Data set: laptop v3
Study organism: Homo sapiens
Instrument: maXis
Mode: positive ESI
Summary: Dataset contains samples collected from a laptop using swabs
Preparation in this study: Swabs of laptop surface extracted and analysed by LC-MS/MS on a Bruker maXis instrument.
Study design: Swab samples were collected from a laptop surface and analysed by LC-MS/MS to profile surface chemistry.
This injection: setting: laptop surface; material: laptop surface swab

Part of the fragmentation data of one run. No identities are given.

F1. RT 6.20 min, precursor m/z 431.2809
strong (>30%): 431.2805
medium (5-30%): 429.3189
weak (<5%): 100.0799 102.0690 119.0894 121.0657 157.0905 177.1083 181.8515 201.1597 219.1746 227.1229 293.2053 309.6886 331.1820 359.1777 362.2745 365.2015 397.3114 422.2198 423.2337 428.3666

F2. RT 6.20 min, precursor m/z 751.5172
strong (>30%): 751.5171
weak (<5%): 108.0027 139.0323 171.1096 184.0751 191.1108 193.1241 199.0779 213.2395 251.1392 294.2038 391.1721 437.2178 449.2402 483.2579 607.3430 616.8474 645.7631 693.3273 703.7539 707.5200 749.4365

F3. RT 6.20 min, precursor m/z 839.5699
strong (>30%): 839.5706
weak (<5%): 125.1181 133.0972 152.0794 184.0722 207.1025 227.1299 243.2053 245.1403 279.2389 381.1886 409.1788 489.2430 497.3636 507.3788 563.3467 760.4062 790.5049 810.5046 836.5299 837.5004 837.5408

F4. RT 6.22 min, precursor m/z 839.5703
strong (>30%): 839.5699
weak (<5%): 118.8920 119.0894 153.0766 237.1593 308.9717 377.7684 384.0630 409.2425 417.2093 426.7713 441.3156 447.1661 501.2995 503.3287 539.5575 570.3124 574.8258 635.5660 779.3300 837.4682 837.5460

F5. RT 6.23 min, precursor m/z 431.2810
strong (>30%): 431.2792
weak (<5%): 105.0720 112.0657 129.0723 133.0832 147.1182 158.9677 163.1504 164.1207 172.1177 173.1290 219.1864 239.1170 277.0966 311.3023 314.2704 317.2825 355.7754 370.6984 428.2832 429.3182 429.3702

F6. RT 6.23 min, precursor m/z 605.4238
strong (>30%): 605.4224
weak (<5%): 91.0525 109.0634 119.0894 135.0912 151.0732 151.1124 157.1029 183.0763 192.0954 227.0600 245.1411 337.1008 365.1370 367.1389 538.7864 542.7584 576.6771 602.2003 602.3718 603.2220 603.3938

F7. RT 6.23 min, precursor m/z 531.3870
strong (>30%): 531.3834
medium (5-30%): 415.2821 529.3569
weak (<5%): 105.0720 174.0456 189.1689 191.1046 227.0240 261.1128 277.1529 294.1734 361.2458 399.2082 417.2661 419.2954 471.2826 473.3016 473.3285 497.3263 497.8208 511.3390 528.3665

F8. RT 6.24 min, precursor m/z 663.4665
strong (>30%): 663.4673
weak (<5%): 161.1312 171.1019 179.1428 184.0748 191.1047 221.1308 237.1779 247.1409 249.1393 352.1406 363.2753 380.2306 391.1842 413.2186 527.9402 547.3804 549.3289 586.1226 661.3632 661.4186 661.4531

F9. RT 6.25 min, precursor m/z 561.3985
strong (>30%): 561.3979
medium (5-30%): 209.0813 559.3405
weak (<5%): 55.9945 107.0854 107.1135 109.0630 125.1026 145.1041 187.1518 191.1092 221.1131 262.1541 278.1901 286.2336 293.1759 294.6953 348.0250 351.1849 493.2848 547.3595 558.4166

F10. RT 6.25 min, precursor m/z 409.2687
strong (>30%): 409.2679
medium (5-30%): 169.0973 301.2234 407.1898 407.2537 407.2828
weak (<5%): 92.0560 94.0797 117.9660 135.0772 155.0313 184.0705 185.0132 187.8831 193.1885 209.0588 217.1925 227.1171 240.1083 378.7973 389.1262 394.3554

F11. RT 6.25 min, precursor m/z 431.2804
strong (>30%): 431.2823
medium (5-30%): 201.1652 313.2747 429.2799
weak (<5%): 121.0658 147.1328 155.0908 159.1133 184.0813 190.1548 212.1461 223.1312 229.1574 266.2686 278.7443 290.1763 311.2950 318.2929 365.1539 413.2538 428.7710 429.3170

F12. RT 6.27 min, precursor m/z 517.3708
strong (>30%): 517.3731
medium (5-30%): 515.3749
weak (<5%): 117.0758 138.8333 147.0774 149.0978 153.0965 153.1260 170.0813 181.1017 205.0959 267.1260 271.1645 276.0916 278.1936 323.2468 328.6603 331.1777 401.2365 465.8505 497.3522 499.3050

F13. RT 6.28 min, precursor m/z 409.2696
strong (>30%): 409.2667
medium (5-30%): 95.0834 98.0968 98.8585 109.0614 123.0804 133.0997 147.0798 157.1031 173.1333 187.0066 190.9921 197.1302 204.1403 249.1802 289.1003 341.1704 343.2229 352.2217 390.2372 393.3505 407.2839

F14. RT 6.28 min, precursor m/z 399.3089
strong (>30%): 399.3078
medium (5-30%): 91.0553 130.0888 145.1090 150.9732 161.1363 168.9965 227.1262 397.2998
weak (<5%): 105.0742 119.0961 124.9960 157.0981 177.1286 198.1058 202.1112 228.0051 253.1728 311.2989 323.3576 340.2015 343.2413

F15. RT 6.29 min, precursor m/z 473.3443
strong (>30%): 473.3445
weak (<5%): 91.0532 97.1026 101.1170 121.0658 132.0920 145.1207 155.0825 159.1281 172.1254 173.0999 174.9150 177.1363 209.1391 225.0986 242.0840 261.3111 315.3091 382.4124 387.1827 392.7822 471.3053

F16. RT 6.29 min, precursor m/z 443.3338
strong (>30%): 443.3343
weak (<5%): 93.0717 105.0292 107.8684 112.9959 119.0836 133.0926 147.1205 149.1267 165.0865 181.1282 187.1069 208.0994 226.9910 294.9716 321.0941 366.2744 393.7956 396.6695 397.0260 409.7654 425.4823

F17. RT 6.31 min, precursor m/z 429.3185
strong (>30%): 429.3189
weak (<5%): 60.9455 119.0893 131.0906 161.1263 193.1965 197.1047 197.1355 201.0803 207.0652 207.9588 211.1481 212.1606 218.1013 228.0557 238.0296 269.8525 275.0052 311.3177 367.6722 412.3535 426.4015

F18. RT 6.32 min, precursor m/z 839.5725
strong (>30%): 839.5663
weak (<5%): 123.0780 159.1225 184.0742 192.8816 277.1990 317.0910 317.2114 337.1759 353.2322 363.2377 379.1878 499.2800 506.3246 509.3288 511.3288 547.3277 560.7772 669.4362 835.5244 837.2104 837.5884

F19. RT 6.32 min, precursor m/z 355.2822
strong (>30%): 355.2820
medium (5-30%): 78.9821 95.0525 95.0910 105.0699 107.0871 109.0994 121.0962 154.9940 155.1057 157.1028 172.1176 183.0277 201.7830 211.1048 227.1257 253.1218 254.0781 301.2541
weak (<5%): 189.0402 204.0121 337.2148

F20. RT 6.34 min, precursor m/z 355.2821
strong (>30%): 355.2836
medium (5-30%): 48.9797 105.0720 122.1028 128.1006 133.0996 149.1001 160.8107 168.1238 181.0346 193.1221 200.8071 210.1844 227.0301 236.2753 245.1505 247.0846 249.1423 251.0668 259.0121 310.7114 323.9225

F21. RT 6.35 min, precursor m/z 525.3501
strong (>30%): 525.3503
medium (5-30%): 99.0772 103.0417 132.0876 177.1126 194.0046 227.1272 245.1602 327.1987 329.2227 331.2326 363.2063 371.2538 372.3466 379.1108 469.3027 483.3364 485.3192 489.3380 509.4112 522.3369 523.3582

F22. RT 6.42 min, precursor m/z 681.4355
strong (>30%): 681.4380
medium (5-30%): 125.0024 159.1306 184.0710 191.1061 239.0929 272.7478 293.2188 299.2214 365.1357 369.2334 464.3188 482.2835 487.2964 494.3194 495.3332 518.2258 563.6911 663.4396 671.7897 678.4673 679.4564

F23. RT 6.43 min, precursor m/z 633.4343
strong (>30%): 633.4296
medium (5-30%): 107.0851 109.0987 123.0847 129.0633 151.0659 153.1283 226.9581 227.1402 233.0677 258.2186 259.8828 295.2654 317.1780 335.1827 349.2066 355.2868 406.7443 464.3019 478.3094 630.4136 631.4233

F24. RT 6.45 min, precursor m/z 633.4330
strong (>30%): 633.4334
medium (5-30%): 101.0610 135.1212 149.1072 158.9926 185.1699 195.1026 197.1969 235.0997 267.1287 311.2525 317.1714 333.2072 345.2513 351.9897 355.2612 381.2039 409.3145 457.3354 475.3435 480.2680 631.4260

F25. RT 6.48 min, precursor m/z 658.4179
strong (>30%): 658.4184
medium (5-30%): 153.0938 167.1017 171.1028 184.0721 227.1270 311.2591 317.1693 365.2280 366.1360 387.2433 452.3380 469.3229 471.3275 481.3473 483.3630 531.3008 543.3394 655.3104 655.4600 656.3891 656.4497

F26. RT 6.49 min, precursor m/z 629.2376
strong (>30%): 261.1070 627.3953 629.2400
medium (5-30%): 109.1061 118.0739 121.0996 131.0930 158.9576 167.1197 195.0954 257.1141 282.1973 317.1615 331.0795 332.0027 332.7205 336.1678 409.1205 410.1208 440.3302 507.2005 508.1972

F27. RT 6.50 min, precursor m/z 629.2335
strong (>30%): 261.1073 629.2351
medium (5-30%): 105.0353 105.0720 109.1008 121.0671 137.0908 145.1135 173.0960 187.1506 198.1420 205.1243 227.1799 245.1431 262.1126 317.1740 337.2238 357.2479 409.1237 467.2803 507.1959 604.2747

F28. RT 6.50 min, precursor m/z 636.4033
strong (>30%): 633.4274 636.4023
medium (5-30%): 107.8747 121.1029 137.0629 216.1502 231.1684 247.1314 255.1787 295.2177 317.1664 323.2179 325.3012 336.1862 345.2628 347.2593 451.3150 579.3484 633.3166 633.3607 634.3600 634.4347

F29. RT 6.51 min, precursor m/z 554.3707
strong (>30%): 554.3722
medium (5-30%): 123.0406 124.0838 207.0940 212.1434 235.1366 261.0798 261.1184 265.1502 292.1679 342.6666 351.2071 362.2292 460.5563 486.4324 487.3390 487.3687 529.3748 538.3837 546.7545 551.3447 552.3493

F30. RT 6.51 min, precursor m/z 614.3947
strong (>30%): 614.3924
medium (5-30%): 311.2588 609.2117
weak (<5%): 83.0228 133.0873 243.1527 255.1730 269.1917 293.1795 295.1835 296.1888 325.2102 365.1364 379.3269 387.2847 391.2015 400.2539 409.2788 409.3231 555.9008 611.3978 612.4160

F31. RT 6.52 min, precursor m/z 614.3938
strong (>30%): 614.3923
medium (5-30%): 135.0844 153.0868 206.1299 234.0889 255.2206 289.1792 317.1894 335.2207 337.1027 347.1818 365.1325 366.1376 388.2438 425.3636 439.3712 503.2757 503.3309 542.5316 550.3497 576.8491 611.3777

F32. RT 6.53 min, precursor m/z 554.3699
strong (>30%): 554.3715
medium (5-30%): 171.1001 308.1428 369.2451 551.3453 552.3376
weak (<5%): 137.0893 180.0861 183.1140 209.1248 211.1252 218.0809 261.1119 261.7131 295.1527 312.2695 395.3006 429.2026 487.3406 494.2831 519.3719 534.4567

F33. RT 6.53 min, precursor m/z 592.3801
strong (>30%): 592.3798
medium (5-30%): 551.3372 552.3370 589.4053 590.3866
weak (<5%): 129.0565 147.0796 223.0925 233.1156 261.1762 277.2142 307.2128 311.2846 327.2700 327.3419 363.2289 368.1874 403.2561 417.2296 545.3140 590.4369 590.8785

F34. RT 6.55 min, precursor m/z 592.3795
strong (>30%): 592.3773
medium (5-30%): 113.0634 183.1137 225.1192 227.1645 257.1999 293.2253 307.1460 309.1765 311.2538 312.2558 347.2454 367.6834 409.4229 413.3819 545.3688 551.3389 552.3449 573.4125 589.3852 590.3879 590.4313

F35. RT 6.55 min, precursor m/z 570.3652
strong (>30%): 570.3641
weak (<5%): 133.0970 161.1333 164.1586 169.0995 190.0913 196.8897 219.8932 231.2103 284.1208 285.2360 327.1939 336.2366 367.3136 371.2357 388.2434 388.3060 406.7838 411.7033 425.1743 449.0975 567.3682

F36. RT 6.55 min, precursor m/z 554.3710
strong (>30%): 554.3701
medium (5-30%): 169.0762 233.1858 251.0934 262.8236 289.1515 301.8651 302.2009 311.2595 363.9677 364.2105 377.7794 391.3407 399.2513 410.1515 491.7877 519.8062 532.7517 551.3301 551.3826 552.3453 552.4030

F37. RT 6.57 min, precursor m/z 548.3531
strong (>30%): 548.3531
medium (5-30%): 545.3428 546.3492
weak (<5%): 125.1024 135.0795 141.9594 223.1232 238.0939 249.1011 254.1413 266.1543 267.1146 267.1661 274.1681 290.6806 304.1981 345.2311 365.1295 400.7506 441.2690 489.2524 500.4329

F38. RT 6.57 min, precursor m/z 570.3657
strong (>30%): 570.3687
medium (5-30%): 107.0809 111.0812 119.0849 131.0860 135.0818 171.1016 187.1502 222.2228 226.1467 241.1627 259.2097 291.1859 311.2298 351.2289 383.0850 385.2363 485.2964 526.3246 553.4272 567.3721 568.3688

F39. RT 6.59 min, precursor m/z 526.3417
strong (>30%): 526.3398
medium (5-30%): 524.3386
weak (<5%): 111.0820 185.1362 191.1827 195.1001 201.1257 217.1256 273.1160 336.2263 337.3357 363.2139 387.2505 388.2468 388.3264 389.2752 435.2672 451.3177 457.3246 496.3411 498.0791 523.3538

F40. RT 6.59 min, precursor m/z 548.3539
strong (>30%): 548.3528
medium (5-30%): 145.0706 263.1305 276.1443 335.2197 487.3144 545.3405 546.3494
weak (<5%): 99.0799 121.0981 167.1018 201.1623 261.1827 311.1883 320.8532 331.2100 435.3253 439.2380 460.7399 488.8695 514.9452 528.4188

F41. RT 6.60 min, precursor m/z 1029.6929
strong (>30%): 1029.6930
medium (5-30%): 135.1191 147.0821 149.1342 163.1110 170.0916 233.0770 245.0727 249.1486 289.1711 319.1235 395.3561 435.2573 525.2935 529.3711 645.3640 647.4670 717.4136 731.4461 827.7370 1027.6168 1027.7178

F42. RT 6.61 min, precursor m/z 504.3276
strong (>30%): 504.3286
weak (<5%): 188.1066 208.7714 213.1732 221.1385 227.1231 262.1509 267.7307 269.0565 273.1677 293.2058 340.6820 347.7577 351.2110 393.2241 421.2564 453.1783 455.3312 485.3434 501.3297 501.3699 502.3121

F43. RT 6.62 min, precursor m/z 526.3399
strong (>30%): 526.3409
medium (5-30%): 121.1028 231.1019 251.1405 321.2359 461.1626 523.8226 524.3577
weak (<5%): 135.1149 152.1506 153.0570 171.1201 188.1006 207.0912 231.1333 265.1449 285.2890 387.2203 429.2852 483.3779 486.7264 523.3525

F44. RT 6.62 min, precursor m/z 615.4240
strong (>30%): 613.4086 615.4191
medium (5-30%): 81.1027 109.1029 147.1086 175.1151 175.1835 185.0673 207.1084 215.1341 233.8913 271.1283 291.2049 333.1573 370.2700 470.3286 472.2798 502.3712 506.3004 527.3647 558.3320 613.3461

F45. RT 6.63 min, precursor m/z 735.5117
strong (>30%): 437.2214 735.5110
medium (5-30%): 161.1034 163.1161 171.1084 205.1097 213.1322 273.1423 353.2607 439.2422 441.2782 465.2924 483.2102 507.3693 547.3579 548.3654 610.2626 618.3748 717.4551 732.4596 733.4473 733.4788

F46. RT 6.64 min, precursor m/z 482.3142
strong (>30%): 482.3145
weak (<5%): 93.0737 109.0963 131.0019 131.0793 151.1064 159.1180 166.0905 201.1604 207.1282 233.2104 279.2274 291.2270 331.1772 349.1641 384.3162 407.3340 449.2751 449.3353 459.3066 480.1767 480.3513

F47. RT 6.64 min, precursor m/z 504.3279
strong (>30%): 504.3280
medium (5-30%): 74.0739 148.1232 162.0865 179.0708 179.1054 225.1523 233.1124 235.1639 248.1639 273.1849 283.1869 286.2480 293.2085 317.0487 329.2477 438.4171 491.5150 501.3183 502.2618 502.3123 502.3702

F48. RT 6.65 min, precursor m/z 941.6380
strong (>30%): 941.6371
medium (5-30%): 269.1378 633.4255 938.6009
weak (<5%): 45.0471 121.1182 158.1114 173.1339 177.1363 181.1151 183.1220 220.0674 298.1733 335.1878 477.2358 488.2407 490.2682 598.4133 599.3378 631.3981 937.6143 939.5127

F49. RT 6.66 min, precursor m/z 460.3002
strong (>30%): 460.2991
weak (<5%): 110.0601 121.0951 135.1210 151.1047 155.1003 161.1383 177.1148 179.0279 194.2452 201.0237 209.1330 229.2280 249.1198 253.2259 256.2026 261.1307 297.2225 369.1717 423.3217 457.3070 458.3493

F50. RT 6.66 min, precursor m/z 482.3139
strong (>30%): 482.3112
medium (5-30%): 124.0703 293.2133 344.4165 375.0556 479.3421 480.3169
weak (<5%): 107.0849 140.0797 147.1158 149.0877 193.1272 245.1967 285.1876 297.2362 311.3138 329.2147 330.2148 386.7323 422.3375 443.2844 465.0340

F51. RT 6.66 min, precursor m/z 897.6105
strong (>30%): 897.6135
weak (<5%): 109.1047 158.9674 177.0883 204.1425 227.1345 275.0609 278.1364 339.1670 345.2463 389.2599 397.1601 412.1996 531.3847 637.3832 675.4233 681.3881 759.4786 848.0120 894.5533 895.5247 895.6297

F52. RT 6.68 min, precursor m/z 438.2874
strong (>30%): 438.2875
weak (<5%): 96.9869 97.0633 105.0310 109.1022 119.0913 123.1219 135.1441 149.1341 153.9015 177.1148 177.1677 180.8844 181.0797 215.1422 221.1657 227.0595 243.1676 259.2863 292.1909 409.2094 436.2747

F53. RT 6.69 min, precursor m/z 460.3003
strong (>30%): 460.2974
medium (5-30%): 95.0831 105.0718 109.1047 131.0791 147.1148 175.1356 185.1290 185.9144 193.1105 251.1859 285.2425 291.0297 292.2147 315.2838 321.2682 333.2351 371.2376 395.1693 415.3623 433.3019 457.3584

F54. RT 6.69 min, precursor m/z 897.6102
strong (>30%): 897.6078
medium (5-30%): 108.8908 109.0652 111.0877 157.1111 169.0839 213.1171 227.1428 229.1485 231.1043 313.3203 355.1373 378.0961 459.2771 571.3829 639.3500 851.5708 868.5869 893.5878 894.6193 895.5129 895.5838

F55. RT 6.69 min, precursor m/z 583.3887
strong (>30%): 583.3905
medium (5-30%): 74.0361 115.0958 121.0435 131.0882 175.1093 183.1111 199.1466 231.2101 235.1299 301.1329 321.3038 349.2935 363.1334 437.3427 442.2340 443.2717 461.2723 581.0436 581.3497 581.3925 581.5637

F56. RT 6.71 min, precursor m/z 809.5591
strong (>30%): 809.5587
weak (<5%): 125.0028 131.0836 135.1112 146.9949 159.1530 171.1108 184.0743 219.1480 275.1301 287.2092 369.2404 402.4838 494.3572 533.7617 611.4012 675.3391 734.5289 806.5274 807.4240 807.4828 807.5529

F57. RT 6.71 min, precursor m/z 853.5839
strong (>30%): 853.5837
weak (<5%): 97.1005 135.1233 136.0309 159.0902 163.0700 171.1015 177.0592 233.0308 267.2779 269.0916 269.1732 305.0065 305.1331 307.2191 343.1334 351.1318 367.2487 473.4157 559.3788 563.9829 765.4577

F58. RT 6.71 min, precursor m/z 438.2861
strong (>30%): 438.2902
medium (5-30%): 95.0909 105.0668 111.0805 128.1070 131.0859 151.0383 163.1120 163.1512 180.9727 191.1125 215.1423 226.8558 246.1753 263.0944 269.9012 299.1625 345.6648 435.2675 435.3513 435.7890 436.2855

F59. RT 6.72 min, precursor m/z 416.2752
strong (>30%): 416.2734
medium (5-30%): 75.0507 95.0849 149.0100 159.1128 171.1171 176.1133 180.0857 233.1249 259.2191 272.2649 308.2027 318.1892 319.2293 355.3323 373.2210 389.1840 395.2247 397.2908 413.2619 413.3222 414.3288

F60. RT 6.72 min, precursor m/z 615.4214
strong (>30%): 615.4199
medium (5-30%): 104.1099 115.0297 125.0934 131.1018 133.1107 144.0923 147.1207 151.0729 223.0979 241.2428 301.1398 317.1756 347.2934 431.2845 457.2924 461.3152 536.0979 566.3039 597.4091 612.3809 613.3961

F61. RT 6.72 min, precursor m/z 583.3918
strong (>30%): 583.3917
medium (5-30%): 581.3510
weak (<5%): 50.9743 135.0817 153.0541 163.1142 183.1351 197.0849 211.0966 227.0925 238.1520 248.1666 290.1924 306.2471 311.1926 317.1862 335.1581 341.1987 381.2539 474.8055 477.3507 521.3530

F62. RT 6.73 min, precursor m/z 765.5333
strong (>30%): 765.5330
weak (<5%): 109.0798 121.1005 125.9066 171.1041 184.0750 241.1627 257.1617 275.1666 303.0478 321.1794 322.1351 369.2064 390.3070 447.2825 565.3300 619.9915 679.4208 682.4582 740.9565 763.4511 763.5103

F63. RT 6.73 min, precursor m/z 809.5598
strong (>30%): 809.5574
medium (5-30%): 184.0734
weak (<5%): 72.0462 125.0919 142.0660 151.1293 156.0751 159.1405 167.0681 177.1255 213.0215 227.1346 266.1253 286.9972 297.1815 350.1974 469.2933 608.4061 646.7021 663.4761 807.0146 807.5256
